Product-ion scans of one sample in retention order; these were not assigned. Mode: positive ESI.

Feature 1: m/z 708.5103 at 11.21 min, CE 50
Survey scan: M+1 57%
m/z=108.991, ab=601
m/z=327.076, ab=779
m/z=495.265, ab=744
m/z=551.327, ab=1000

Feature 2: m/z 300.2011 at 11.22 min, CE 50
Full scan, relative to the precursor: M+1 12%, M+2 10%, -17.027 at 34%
m/z=88.484, ab=849
m/z=96.351, ab=897
m/z=123.212, ab=885
m/z=155.665, ab=1000
m/z=190.804, ab=901

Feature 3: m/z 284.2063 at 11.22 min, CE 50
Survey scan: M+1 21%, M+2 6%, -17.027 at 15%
m/z=50.904, ab=1000
m/z=59.389, ab=954
m/z=80.369, ab=989
m/z=109.120, ab=993

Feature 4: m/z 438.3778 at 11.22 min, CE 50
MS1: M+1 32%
m/z=85.715, ab=1000
m/z=93.230, ab=844
m/z=160.273, ab=802
m/z=264.201, ab=758
m/z=337.883, ab=752

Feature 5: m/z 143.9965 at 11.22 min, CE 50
m/z=55.227, ab=188
m/z=72.081, ab=1000
m/z=75.428, ab=197
m/z=88.894, ab=177
m/z=111.491, ab=191

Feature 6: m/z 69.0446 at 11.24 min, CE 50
m/z=41.104, ab=135
m/z=48.331, ab=115
m/z=69.045, ab=1000

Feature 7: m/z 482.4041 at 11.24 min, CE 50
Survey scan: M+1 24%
m/z=82.794, ab=896
m/z=89.060, ab=857
m/z=128.318, ab=793
m/z=214.530, ab=983
m/z=346.534, ab=1000

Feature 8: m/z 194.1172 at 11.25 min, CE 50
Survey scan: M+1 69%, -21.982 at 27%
m/z=49.955, ab=75
m/z=58.065, ab=290
m/z=107.049, ab=180
m/z=135.044, ab=1000
m/z=194.117, ab=690

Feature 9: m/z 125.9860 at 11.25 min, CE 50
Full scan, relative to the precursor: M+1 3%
m/z=41.471, ab=1000
m/z=64.833, ab=952

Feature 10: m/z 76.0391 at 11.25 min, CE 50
m/z=44.846, ab=527
m/z=47.948, ab=466
m/z=49.957, ab=415
m/z=58.508, ab=416
m/z=76.039, ab=1000

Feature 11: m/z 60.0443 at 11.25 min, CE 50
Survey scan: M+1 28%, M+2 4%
m/z=42.034, ab=28
m/z=43.018, ab=336
m/z=55.464, ab=10
m/z=60.044, ab=1000

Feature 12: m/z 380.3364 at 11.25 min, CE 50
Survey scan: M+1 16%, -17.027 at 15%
m/z=73.478, ab=780
m/z=121.489, ab=720
m/z=141.395, ab=816
m/z=146.218, ab=714
m/z=313.703, ab=1000

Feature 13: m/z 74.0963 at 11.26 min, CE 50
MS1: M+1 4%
m/z=46.065, ab=103
m/z=74.096, ab=1000

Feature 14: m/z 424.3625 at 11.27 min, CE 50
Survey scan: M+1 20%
m/z=53.580, ab=745
m/z=55.745, ab=719
m/z=76.206, ab=895
m/z=103.607, ab=1000
m/z=202.841, ab=880
m/z=218.247, ab=892
m/z=368.206, ab=914

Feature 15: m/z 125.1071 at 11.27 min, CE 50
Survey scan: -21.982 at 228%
m/z=40.019, ab=219
m/z=125.107, ab=1000

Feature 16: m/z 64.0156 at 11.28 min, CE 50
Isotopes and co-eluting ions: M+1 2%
m/z=40.984, ab=1000
m/z=46.096, ab=833

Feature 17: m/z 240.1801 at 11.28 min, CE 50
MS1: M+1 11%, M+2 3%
m/z=56.320, ab=1000
m/z=92.765, ab=892
m/z=114.660, ab=885
m/z=229.256, ab=951

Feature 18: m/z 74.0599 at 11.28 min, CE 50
m/z=46.065, ab=1000

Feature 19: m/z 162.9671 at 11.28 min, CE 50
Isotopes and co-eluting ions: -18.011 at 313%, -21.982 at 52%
m/z=47.508, ab=901
m/z=48.478, ab=985
m/z=66.674, ab=802
m/z=71.343, ab=840
m/z=131.210, ab=1000
m/z=149.663, ab=859

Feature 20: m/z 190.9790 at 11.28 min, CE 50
m/z=49.526, ab=749
m/z=86.243, ab=1000
m/z=94.958, ab=725
m/z=101.976, ab=803
m/z=120.994, ab=750

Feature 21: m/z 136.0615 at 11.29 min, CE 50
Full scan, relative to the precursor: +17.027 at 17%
m/z=106.894, ab=144
m/z=136.062, ab=1000

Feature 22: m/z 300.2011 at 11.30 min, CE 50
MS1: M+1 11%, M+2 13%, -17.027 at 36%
m/z=72.785, ab=1000
m/z=75.446, ab=887
m/z=82.943, ab=926
m/z=150.507, ab=857
m/z=191.625, ab=871
m/z=195.783, ab=948
m/z=276.761, ab=920

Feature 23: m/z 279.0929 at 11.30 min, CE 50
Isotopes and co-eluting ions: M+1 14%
m/z=52.388, ab=417
m/z=65.838, ab=389
m/z=77.675, ab=404
m/z=201.047, ab=600
m/z=279.094, ab=1000

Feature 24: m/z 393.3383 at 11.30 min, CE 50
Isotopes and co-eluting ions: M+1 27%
m/z=51.532, ab=178
m/z=66.162, ab=186
m/z=94.373, ab=193
m/z=181.621, ab=167
m/z=258.124, ab=196
m/z=281.586, ab=194
m/z=322.252, ab=1000

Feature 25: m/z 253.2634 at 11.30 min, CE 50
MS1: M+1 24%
m/z=50.997, ab=349
m/z=52.030, ab=376
m/z=94.928, ab=350
m/z=253.265, ab=1000

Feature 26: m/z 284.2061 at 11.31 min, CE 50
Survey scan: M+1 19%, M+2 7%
m/z=60.350, ab=760
m/z=70.324, ab=775
m/z=91.227, ab=764
m/z=146.220, ab=1000
m/z=155.573, ab=777

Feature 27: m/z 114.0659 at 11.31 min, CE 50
m/z=44.049, ab=1000
m/z=72.081, ab=934
m/z=114.066, ab=956

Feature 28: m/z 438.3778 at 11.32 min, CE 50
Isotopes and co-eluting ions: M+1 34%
m/z=84.094, ab=838
m/z=237.976, ab=1000
m/z=348.246, ab=958
m/z=386.989, ab=897

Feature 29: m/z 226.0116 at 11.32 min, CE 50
m/z=64.964, ab=928
m/z=84.759, ab=853
m/z=99.278, ab=827
m/z=104.548, ab=958
m/z=155.839, ab=867
m/z=161.016, ab=1000

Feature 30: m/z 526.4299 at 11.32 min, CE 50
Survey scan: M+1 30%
m/z=88.228, ab=864
m/z=142.079, ab=837
m/z=158.775, ab=804
m/z=184.516, ab=838
m/z=227.003, ab=1000
m/z=454.072, ab=924

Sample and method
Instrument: Thermo Orbitrap Exploris 240
Run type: blank
Dataset: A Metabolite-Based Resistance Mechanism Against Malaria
